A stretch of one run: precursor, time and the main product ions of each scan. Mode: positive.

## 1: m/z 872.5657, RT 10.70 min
strong (>30%): 226.953
medium (5-30%): 158.968 270.983 294.936 336.925 362.920 396.991 430.914 668.584 669.596

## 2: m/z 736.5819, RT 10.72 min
strong (>30%): 158.968 226.952 668.604 669.597
medium (5-30%): 270.984 362.919 668.542 670.546 670.603 691.521

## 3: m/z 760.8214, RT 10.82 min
strong (>30%): 216.922 226.947
medium (5-30%): 158.964 200.947 218.923 226.909 270.979 352.894 354.957 691.501

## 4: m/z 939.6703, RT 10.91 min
strong (>30%): 226.951 939.668
medium (5-30%): 158.965 200.955 226.895 270.980 294.939 362.928 430.874 430.913

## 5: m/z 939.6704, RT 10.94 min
strong (>30%): 226.951 939.669
medium (5-30%): 158.970 216.924 270.974 294.935 362.916 430.914 655.404 937.668

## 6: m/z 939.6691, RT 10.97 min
strong (>30%): 226.953 939.675
medium (5-30%): 135.001 158.971 362.922 430.912 498.901 655.400 656.412 937.659

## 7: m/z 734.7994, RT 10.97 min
strong (>30%): 226.953
medium (5-30%): 135.010 158.965 184.078 200.953 270.982 294.938 336.925 362.913 668.591

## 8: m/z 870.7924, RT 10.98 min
strong (>30%): 226.953
medium (5-30%): 158.967 158.999 216.913 270.978 294.935 362.924 363.936 392.894 430.919

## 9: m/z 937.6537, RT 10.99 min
strong (>30%): 226.952 655.395
medium (5-30%): 158.964 200.958 294.937 362.925 430.918 656.414 657.398 937.653

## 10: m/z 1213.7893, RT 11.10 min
strong (>30%): 226.956 579.369 1211.769 1213.782
medium (5-30%): 362.928 430.917 579.293 580.352 581.364 702.871

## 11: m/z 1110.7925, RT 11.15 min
strong (>30%): 226.951 362.931 430.909
medium (5-30%): 158.972 270.957 294.931 498.901 566.872 634.867 702.873

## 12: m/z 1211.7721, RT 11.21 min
strong (>30%): 579.366 580.370
medium (5-30%): 226.953 362.932 430.885 430.914 498.898 566.895 579.239 580.291

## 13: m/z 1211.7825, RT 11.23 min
strong (>30%): 579.366 580.375 1211.788
medium (5-30%): 226.951 294.930 362.928 430.914 498.908 579.242
weak (<5%): 634.883

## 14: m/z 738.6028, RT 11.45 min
strong (>30%): 226.950 670.612 671.612
medium (5-30%): 158.967 227.952 261.098 362.925 671.471 672.555 672.628

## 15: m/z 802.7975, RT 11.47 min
strong (>30%): 226.953 670.614
medium (5-30%): 158.965 243.948 270.979 294.934 326.934 362.928 430.911 671.607

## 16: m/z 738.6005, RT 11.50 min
strong (>30%): 226.954 670.605 671.599
medium (5-30%): 158.970 200.955 228.962 270.975 670.424 670.511 672.609

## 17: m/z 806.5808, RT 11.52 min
strong (>30%): 670.612 671.607
medium (5-30%): 158.963 226.949 294.939 296.992 362.916 430.915 671.485 672.608

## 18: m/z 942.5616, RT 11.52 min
strong (>30%): 226.951
medium (5-30%): 158.965 227.954 294.939 430.907 670.606
weak (<5%): 134.025 265.962 411.963 671.616

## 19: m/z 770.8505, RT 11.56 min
strong (>30%): 226.953
medium (5-30%): 158.966 227.957 294.937 362.929 430.908
weak (<5%): 228.954

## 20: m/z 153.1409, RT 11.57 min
strong (>30%): 153.142
medium (5-30%): 96.082 98.090 110.083 111.095 125.103 128.064

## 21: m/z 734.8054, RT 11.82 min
strong (>30%): 158.965 226.952
medium (5-30%): 200.953 227.955 294.937 362.918 392.900 430.886 430.920 670.593

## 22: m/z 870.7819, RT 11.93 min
strong (>30%): 226.951
medium (5-30%): 158.967 243.947 256.960 294.932 362.921 392.941 430.856 430.907 460.864

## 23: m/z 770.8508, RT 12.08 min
strong (>30%): 226.952
medium (5-30%): 158.965 294.940 362.929 430.912
weak (<5%): 227.953

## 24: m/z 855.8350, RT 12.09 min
strong (>30%): 226.952
medium (5-30%): 158.967 243.937 244.983 270.980 311.926 312.955 362.915 379.918 447.905

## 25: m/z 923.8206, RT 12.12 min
strong (>30%): 226.951
medium (5-30%): 158.969 200.951 243.938 270.976 311.919 362.925 420.876 430.915 447.910

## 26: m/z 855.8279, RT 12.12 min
strong (>30%): 226.953
medium (5-30%): 158.957 243.945 310.934 311.929 362.927 379.920 430.915 446.899 447.906

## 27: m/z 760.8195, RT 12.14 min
strong (>30%): 200.954 226.952
medium (5-30%): 158.924 158.967 216.923 218.919 294.937 336.924 352.892 362.925

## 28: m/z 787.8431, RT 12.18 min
strong (>30%): 226.951
medium (5-30%): 147.997 158.968 184.072 200.942 243.943 311.912 378.910 379.917 430.911

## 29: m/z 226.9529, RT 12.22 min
strong (>30%): 162.997 164.992
medium (5-30%): 144.088 162.960 174.990 188.009 189.118

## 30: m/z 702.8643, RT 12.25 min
strong (>30%): 226.951
medium (5-30%): 158.966 294.938 362.925 430.912
weak (<5%): 184.076 227.957

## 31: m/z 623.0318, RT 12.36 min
strong (>30%): 477.991 540.007 623.032
medium (5-30%): 393.968 413.976 415.973 455.983 539.953 541.011 558.017

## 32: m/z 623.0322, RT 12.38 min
strong (>30%): 477.990 540.005 558.015 623.034
medium (5-30%): 331.954 393.972 413.975 415.972 455.989 475.990

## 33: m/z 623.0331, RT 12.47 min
strong (>30%): 477.986 540.007 558.018 623.033
medium (5-30%): 331.952 393.972 413.974 455.989 475.995 541.004

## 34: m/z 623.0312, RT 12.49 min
strong (>30%): 477.988 540.006 558.017 623.033
medium (5-30%): 331.954 393.968 413.974 415.976 455.988 475.995

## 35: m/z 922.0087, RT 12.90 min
strong (>30%): 922.021
medium (5-30%): 286.853 297.204 301.144 602.784 622.023 707.025 789.968 790.015

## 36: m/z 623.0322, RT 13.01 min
strong (>30%): 477.990 540.007 558.018 623.032
medium (5-30%): 393.970 413.975 415.975 455.989 475.995 541.010

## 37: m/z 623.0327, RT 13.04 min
strong (>30%): 477.990 540.006 558.016 623.030
medium (5-30%): 393.970 413.977 415.971 455.989 475.993 541.007

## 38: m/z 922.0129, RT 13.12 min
strong (>30%): 922.020
medium (5-30%): 621.984 677.972
weak (<5%): 107.093 644.017 789.983

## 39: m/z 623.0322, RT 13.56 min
strong (>30%): 477.990 540.006 558.016 623.032
medium (5-30%): 331.951 393.970 413.977 455.986 475.994 541.009

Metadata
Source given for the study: animalia
Instrument: maXis
Preparation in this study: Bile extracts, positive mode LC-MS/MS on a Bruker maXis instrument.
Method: positive mode LC-MS/MS, maXis
Material: bile
Project: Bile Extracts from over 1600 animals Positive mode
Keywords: Bile Acids, Animals, Bile Salts
